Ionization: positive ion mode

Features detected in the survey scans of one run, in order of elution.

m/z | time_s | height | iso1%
697.497 | 1038 | 2.7e1 | -
149.023 | 1038 | 1.0e1 | -
554.559 | 1038 | 5.1e1 | -
844.625 | 1038 | 4.8e1 | -
574.529 | 1038 | 4.0e1 | -
753.499 | 1038 | 3.2e1 | -
774.535 | 1038 | 2.6e1 | -
737.527 | 1038 | 2.3e1 | -
667.696 | 1038 | 1.7e1 | -
500.509 | 1038 | 1.7e1 | -
700.542 | 1038 | 1.6e1 | -
713.670 | 1038 | 1.1e1 | -
672.629 | 1039 | 4.1e1 | -
844.641 | 1039 | 4.0e1 | -
702.657 | 1039 | 2.5e1 | -
703.411 | 1039 | 2.4e1 | -
629.580 | 1039 | 2.0e1 | -
393.304 | 1039 | 1.7e1 | -
790.594 | 1039 | 1.5e1 | -
124.090 | 1039 | 1.2e1 | -
656.607 | 1039 | 3.9e1 | 55
535.492 | 1039 | 2.6e1 | -
265.964 | 1039 | 2.5e1 | -
107.967 | 1039 | 8.1e0 | -
652.641 | 1040 | 4.5e1 | -
581.567 | 1040 | 3.9e1 | -
637.630 | 1040 | 3.6e1 | -
591.561 | 1040 | 3.0e1 | -
601.519 | 1040 | 2.7e1 | -
651.659 | 1040 | 2.5e1 | -
754.437 | 1040 | 2.0e1 | -
459.320 | 1040 | 1.7e1 | -
744.716 | 1040 | 1.5e1 | -
801.556 | 1040 | 1.1e1 | -
562.523 | 1040 | 4.3e1 | -
593.575 | 1040 | 3.9e1 | -
567.568 | 1040 | 3.4e1 | -
556.559 | 1040 | 2.9e1 | -
1349.878 | 1040 | 2.6e1 | -
677.648 | 1040 | 2.3e1 | -
147.930 | 1040 | 1.0e1 | -
927.205 | 1040 | 1.0e1 | -
226.950 | 1041 | 2.2e1 | -
550.519 | 1041 | 5.1e1 | -
524.511 | 1041 | 4.6e1 | -
577.541 | 1041 | 3.7e1 | -
385.293 | 1041 | 3.4e1 | -
544.478 | 1041 | 1.8e1 | -
677.483 | 1041 | 1.5e1 | -
136.019 | 1041 | 1.1e1 | -
522.498 | 1042 | 4.3e1 | -
526.527 | 1042 | 3.5e1 | -
621.622 | 1042 | 3.5e1 | -
607.583 | 1042 | 3.2e1 | -
719.524 | 1042 | 1.8e1 | -
622.435 | 1042 | 1.3e1 | -
692.493 | 1042 | 1.1e1 | -
135.003 | 1042 | 9.8e0 | -
182.190 | 1042 | 5.0e1 | -
600.526 | 1042 | 4.7e1 | -
690.669 | 1042 | 4.1e1 | -
445.315 | 1042 | 3.1e1 | -
639.656 | 1042 | 2.3e1 | -
647.483 | 1042 | 1.4e1 | -
674.653 | 1043 | 3.8e1 | -
561.507 | 1043 | 3.7e1 | -
707.486 | 1043 | 2.7e1 | -
749.526 | 1043 | 2.3e1 | -
521.472 | 1043 | 1.9e1 | -
688.666 | 1043 | 3.5e1 | -
534.503 | 1043 | 3.4e1 | -
629.550 | 1043 | 2.8e1 | -
535.484 | 1043 | 2.8e1 | -
686.656 | 1043 | 2.4e1 | -
498.497 | 1043 | 2.4e1 | -
678.665 | 1044 | 4.1e1 | -
217.106 | 1044 | 3.6e1 | -
265.960 | 1044 | 2.8e1 | -
559.478 | 1044 | 2.2e1 | -
717.544 | 1044 | 1.9e1 | -
730.719 | 1044 | 1.7e1 | -
541.565 | 1044 | 1.7e1 | -
595.585 | 1044 | 4.0e1 | -
631.581 | 1044 | 3.0e1 | -
496.462 | 1044 | 2.9e1 | -
670.623 | 1044 | 2.7e1 | -
645.605 | 1044 | 2.5e1 | -
597.611 | 1044 | 2.5e1 | -
522.486 | 1045 | 3.5e1 | -
659.618 | 1045 | 2.6e1 | -
593.432 | 1045 | 1.6e1 | -
498.396 | 1045 | 1.5e1 | -
577.376 | 1045 | 1.4e1 | -
574.517 | 1045 | 4.4e1 | -
510.487 | 1045 | 3.2e1 | -
357.263 | 1046 | 4.4e1 | -
644.601 | 1046 | 3.9e1 | -
563.517 | 1046 | 3.4e1 | -
415.299 | 1046 | 2.8e1 | -
625.623 | 1046 | 2.5e1 | -
520.485 | 1046 | 2.4e1 | -
112.089 | 1046 | 2.2e1 | -
746.560 | 1046 | 1.4e1 | -
149.935 | 1046 | 9.1e0 | -
638.645 | 1046 | 4.7e1 | -
637.644 | 1046 | 4.0e1 | -
575.517 | 1046 | 3.5e1 | -
658.629 | 1046 | 3.2e1 | -
506.468 | 1046 | 2.2e1 | -
641.559 | 1046 | 1.9e1 | -
517.427 | 1046 | 1.6e1 | -
568.578 | 1047 | 5.0e1 | -
548.511 | 1047 | 4.5e1 | -
560.514 | 1047 | 3.9e1 | -
226.954 | 1047 | 2.1e1 | -
507.449 | 1047 | 1.7e1 | -
504.452 | 1047 | 1.1e1 | -
624.618 | 1047 | 5.2e1 | -
554.563 | 1047 | 5.2e1 | -
593.575 | 1047 | 3.7e1 | -
547.484 | 1047 | 3.2e1 | -
487.369 | 1047 | 3.2e1 | -
704.691 | 1047 | 2.8e1 | -
532.480 | 1047 | 2.3e1 | -
509.487 | 1047 | 1.9e1 | -
722.508 | 1047 | 1.7e1 | -
495.451 | 1047 | 1.6e1 | -
627.546 | 1047 | 1.6e1 | -
674.646 | 1048 | 4.3e1 | -
619.585 | 1048 | 3.3e1 | -
531.359 | 1048 | 1.6e1 | -
609.603 | 1048 | 5.1e1 | -
313.240 | 1048 | 3.4e1 | -
561.513 | 1048 | 3.4e1 | -
651.645 | 1048 | 3.3e1 | -
700.681 | 1049 | 3.0e1 | -
677.672 | 1049 | 3.0e1 | -
675.527 | 1049 | 1.9e1 | -
158.966 | 1049 | 1.7e1 | -
479.412 | 1049 | 1.3e1 | -
663.455 | 1049 | 5.2e1 | -
540.539 | 1049 | 5.0e1 | -
814.487 | 1049 | 4.8e1 | -
545.470 | 1049 | 2.6e1 | -
528.534 | 1049 | 2.5e1 | -
716.706 | 1049 | 2.2e1 | -
700.212 | 1049 | 2.1e1 | -
366.320 | 1049 | 2.1e1 | -
686.193 | 1049 | 1.9e1 | -
518.468 | 1049 | 1.8e1 | -
806.561 | 1050 | 4.1e1 | -
637.630 | 1050 | 3.9e1 | -
766.512 | 1050 | 2.8e1 | -
526.412 | 1050 | 2.0e1 | -
602.556 | 1050 | 5.0e1 | -
562.523 | 1050 | 4.7e1 | -
574.525 | 1050 | 4.1e1 | -
560.502 | 1050 | 4.0e1 | -
695.485 | 1050 | 3.4e1 | -
535.493 | 1050 | 3.2e1 | -
821.550 | 1050 | 2.5e1 | -
675.643 | 1050 | 2.5e1 | -
693.469 | 1050 | 2.3e1 | -
410.352 | 1050 | 2.1e1 | -
686.212 | 1050 | 2.1e1 | -
693.680 | 1050 | 2.0e1 | -
791.573 | 1050 | 1.9e1 | -
568.448 | 1050 | 1.2e1 | -
147.936 | 1050 | 1.1e1 | -
577.544 | 1051 | 4.6e1 | -
357.257 | 1051 | 4.4e1 | -
581.565 | 1051 | 3.1e1 | -
525.508 | 1051 | 3.0e1 | -
747.560 | 1051 | 2.4e1 | -
484.377 | 1051 | 2.0e1 | -
673.647 | 1051 | 2.0e1 | -
430.322 | 1051 | 1.1e1 | -
609.597 | 1051 | 4.1e1 | -
709.504 | 1051 | 3.7e1 | -
635.627 | 1051 | 3.7e1 | -
611.627 | 1051 | 3.3e1 | -
751.520 | 1051 | 2.9e1 | -
643.579 | 1051 | 2.1e1 | -
514.523 | 1051 | 1.8e1 | -
305.157 | 1051 | 1.5e1 | -
573.501 | 1052 | 3.6e1 | -
595.595 | 1052 | 3.5e1 | -
512.522 | 1052 | 2.6e1 | -
497.482 | 1052 | 1.6e1 | -
522.495 | 1052 | 4.0e1 | -
536.506 | 1052 | 3.9e1 | -
617.576 | 1052 | 3.8e1 | -
692.696 | 1052 | 3.3e1 | -
718.696 | 1052 | 2.5e1 | -
625.525 | 1052 | 2.1e1 | -
559.496 | 1052 | 1.9e1 | -
366.329 | 1052 | 1.6e1 | -
124.089 | 1052 | 1.3e1 | -
358.257 | 1052 | 1.3e1 | -
182.193 | 1053 | 4.7e1 | -
652.663 | 1053 | 4.3e1 | -
534.491 | 1053 | 3.3e1 | -
556.465 | 1053 | 2.5e1 | -
716.674 | 1053 | 2.4e1 | -
341.263 | 1053 | 1.6e1 | -
531.427 | 1053 | 4.1e1 | -
445.315 | 1053 | 3.3e1 | -
553.546 | 1053 | 3.2e1 | -
626.564 | 1053 | 2.8e1 | -
547.487 | 1053 | 2.8e1 | -
685.649 | 1053 | 1.1e1 | -
102.132 | 1054 | 3.1e1 | -
544.473 | 1054 | 2.5e1 | -
630.582 | 1054 | 4.7e1 | -
733.560 | 1054 | 2.7e1 | -
545.461 | 1054 | 1.9e1 | -
527.526 | 1054 | 1.5e1 | -
446.297 | 1054 | 1.2e1 | -
691.502 | 1055 | 3.7e1 | -
100.112 | 1055 | 3.6e1 | -
112.085 | 1055 | 3.3e1 | -
429.314 | 1055 | 3.0e1 | -
498.491 | 1055 | 1.9e1 | -
540.425 | 1055 | 1.4e1 | -
217.105 | 1055 | 3.5e1 | -
703.549 | 1055 | 2.6e1 | -
102.093 | 1055 | 1.5e1 | -
714.660 | 1056 | 3.3e1 | -
609.606 | 1056 | 4.4e1 | -
129.989 | 1056 | 2.8e1 | -
273.167 | 1057 | 2.6e1 | -
498.888 | 1057 | 1.7e1 | -
700.679 | 1057 | 2.3e1 | -
571.470 | 1057 | 2.1e1 | -
619.426 | 1057 | 1.9e1 | -
494.453 | 1057 | 1.9e1 | -
775.584 | 1057 | 1.4e1 | -
658.625 | 1058 | 4.2e1 | -
430.912 | 1058 | 3.8e1 | -
619.582 | 1058 | 3.5e1 | -
604.582 | 1058 | 4.9e1 | -
695.508 | 1058 | 3.1e1 | -
147.986 | 1058 | 1.7e1 | -
242.923 | 1058 | 1.6e1 | -
690.670 | 1059 | 3.7e1 | -
657.623 | 1059 | 1.3e1 | -
536.511 | 1059 | 5.2e1 | -
562.526 | 1059 | 5.0e1 | -
663.465 | 1059 | 4.2e1 | -
797.159 | 1059 | 3.1e1 | -
587.529 | 1059 | 2.8e1 | -
599.520 | 1059 | 2.5e1 | -
689.539 | 1059 | 2.1e1 | -
473.355 | 1059 | 1.9e1 | -
609.616 | 1060 | 4.1e1 | -
764.515 | 1060 | 2.6e1 | -
331.214 | 1060 | 1.6e1 | -
641.647 | 1060 | 1.1e1 | -
567.561 | 1060 | 3.7e1 | -
568.568 | 1061 | 4.8e1 | -
676.664 | 1061 | 4.7e1 | -
635.604 | 1061 | 4.5e1 | -
591.553 | 1061 | 3.8e1 | -
704.694 | 1061 | 3.6e1 | -
559.480 | 1061 | 2.9e1 | -
714.677 | 1061 | 2.8e1 | -
698.642 | 1061 | 2.5e1 | -
469.442 | 1061 | 1.0e1 | -
763.523 | 1061 | 3.6e1 | -
506.458 | 1061 | 3.0e1 | -
385.293 | 1061 | 2.8e1 | -
631.596 | 1061 | 2.5e1 | -
542.563 | 1061 | 2.5e1 | -
468.378 | 1061 | 1.9e1 | -
551.524 | 1062 | 4.4e1 | -
605.569 | 1062 | 4.1e1 | -
700.657 | 1062 | 3.7e1 | -
635.628 | 1062 | 3.6e1 | -
573.490 | 1062 | 3.5e1 | -
742.667 | 1062 | 2.5e1 | -
478.433 | 1062 | 1.3e1 | -
524.514 | 1062 | 4.5e1 | -
563.516 | 1062 | 4.2e1 | -
614.541 | 1062 | 3.9e1 | -
510.499 | 1062 | 3.8e1 | -
586.519 | 1062 | 3.8e1 | -
680.702 | 1062 | 3.5e1 | 49
560.501 | 1062 | 3.2e1 | -
654.549 | 1062 | 2.2e1 | -
671.619 | 1062 | 1.7e1 | -
149.935 | 1062 | 1.3e1 | -
539.526 | 1063 | 3.6e1 | -
313.231 | 1063 | 3.3e1 | -
429.311 | 1063 | 3.0e1 | -
508.471 | 1063 | 2.7e1 | -
556.572 | 1063 | 2.5e1 | -
717.554 | 1063 | 1.4e1 | -
602.554 | 1063 | 4.8e1 | -
678.671 | 1063 | 4.5e1 | -
565.539 | 1063 | 4.2e1 | -
720.548 | 1063 | 3.0e1 | -
706.703 | 1063 | 2.5e1 | -
495.459 | 1063 | 1.7e1 | -
705.507 | 1063 | 1.6e1 | -
650.653 | 1064 | 5.1e1 | -
587.518 | 1064 | 4.2e1 | -
522.496 | 1064 | 4.1e1 | -
585.489 | 1064 | 3.4e1 | -
601.538 | 1064 | 3.3e1 | -
558.495 | 1064 | 2.5e1 | -
591.560 | 1064 | 3.5e1 | -
597.607 | 1064 | 3.2e1 | -
511.507 | 1064 | 2.3e1 | -
703.679 | 1064 | 2.1e1 | -
124.085 | 1064 | 1.0e1 | -
581.571 | 1065 | 4.1e1 | -
694.485 | 1065 | 3.6e1 | -
523.489 | 1065 | 2.8e1 | -
679.681 | 1065 | 2.8e1 | -
557.474 | 1065 | 2.6e1 | -
726.689 | 1065 | 2.1e1 | -
484.384 | 1065 | 2.0e1 | -
646.614 | 1065 | 4.9e1 | -
575.510 | 1065 | 4.8e1 | -
588.542 | 1065 | 4.6e1 | -
663.644 | 1065 | 4.1e1 | -
560.512 | 1065 | 3.9e1 | -
690.680 | 1065 | 3.4e1 | -
535.491 | 1065 | 3.3e1 | -
559.487 | 1065 | 3.2e1 | -
534.498 | 1065 | 3.0e1 | -
415.299 | 1065 | 2.3e1 | -
494.452 | 1065 | 2.2e1 | -
733.535 | 1065 | 1.9e1 | -
339.350 | 1065 | 1.7e1 | -
688.670 | 1066 | 3.9e1 | -
719.529 | 1066 | 3.7e1 | -
704.709 | 1066 | 2.9e1 | -
528.535 | 1066 | 2.3e1 | -
691.505 | 1066 | 1.9e1 | -
647.479 | 1066 | 1.7e1 | -
593.575 | 1066 | 4.4e1 | -
380.325 | 1066 | 1.8e1 | -
407.328 | 1066 | 1.5e1 | -
721.721 | 1066 | 1.0e1 | -
688.654 | 1067 | 4.2e1 | -
619.591 | 1067 | 3.7e1 | -
607.584 | 1067 | 3.5e1 | -
145.987 | 1068 | 4.6e1 | -
579.559 | 1068 | 4.3e1 | -
555.560 | 1068 | 2.0e1 | -
672.637 | 1068 | 3.3e1 | -
696.666 | 1069 | 2.4e1 | -
109.521 | 1069 | 2.3e1 | -
147.967 | 1070 | 2.9e1 | -
476.727 | 1070 | 2.1e1 | -
159.967 | 1071 | 4.2e1 | -
391.790 | 1071 | 3.5e1 | -
425.759 | 1071 | 3.3e1 | -
458.726 | 1072 | 2.2e1 | -
130.011 | 1072 | 2.3e1 | -
195.995 | 1072 | 2.2e1 | -
255.911 | 1072 | 1.8e1 | -
312.813 | 1073 | 3.3e1 | -
413.740 | 1073 | 2.6e1 | -
348.784 | 1073 | 2.0e1 | -
593.623 | 1073 | 7.1e0 | -
174.955 | 1074 | 5.0e1 | -
139.464 | 1074 | 1.3e1 | -
391.779 | 1074 | 1.6e1 | -
320.879 | 1075 | 3.1e1 | -
508.718 | 1075 | 1.3e1 | -
270.889 | 1075 | 4.5e1 | -
110.519 | 1075 | 3.3e1 | -
102.018 | 1075 | 2.0e1 | -
145.933 | 1076 | 4.5e1 | -
434.701 | 1076 | 1.9e1 | -
371.830 | 1076 | 1.6e1 | -
492.718 | 1076 | 1.4e1 | -
126.963 | 1076 | 3.1e1 | -
117.939 | 1076 | 2.8e1 | -
141.000 | 1076 | 1.8e1 | -
144.984 | 1077 | 3.1e1 | -
127.966 | 1077 | 1.7e1 | -
425.785 | 1077 | 1.6e1 | -
103.955 | 1077 | 8.1e0 | -
156.973 | 1077 | 4.9e1 | -
140.957 | 1077 | 2.5e1 | -
451.779 | 1077 | 1.7e1 | -
454.774 | 1077 | 1.4e1 | -
125.470 | 1077 | 1.2e1 | -
247.945 | 1077 | 1.1e1 | -
122.962 | 1077 | 8.7e0 | -
158.002 | 1078 | 2.9e1 | -
102.013 | 1078 | 1.7e1 | -
187.954 | 1078 | 1.4e1 | -
148.469 | 1078 | 1.0e1 | -
512.818 | 1078 | 3.9e1 | -
111.519 | 1078 | 1.1e1 | -
146.979 | 1079 | 2.0e1 | -
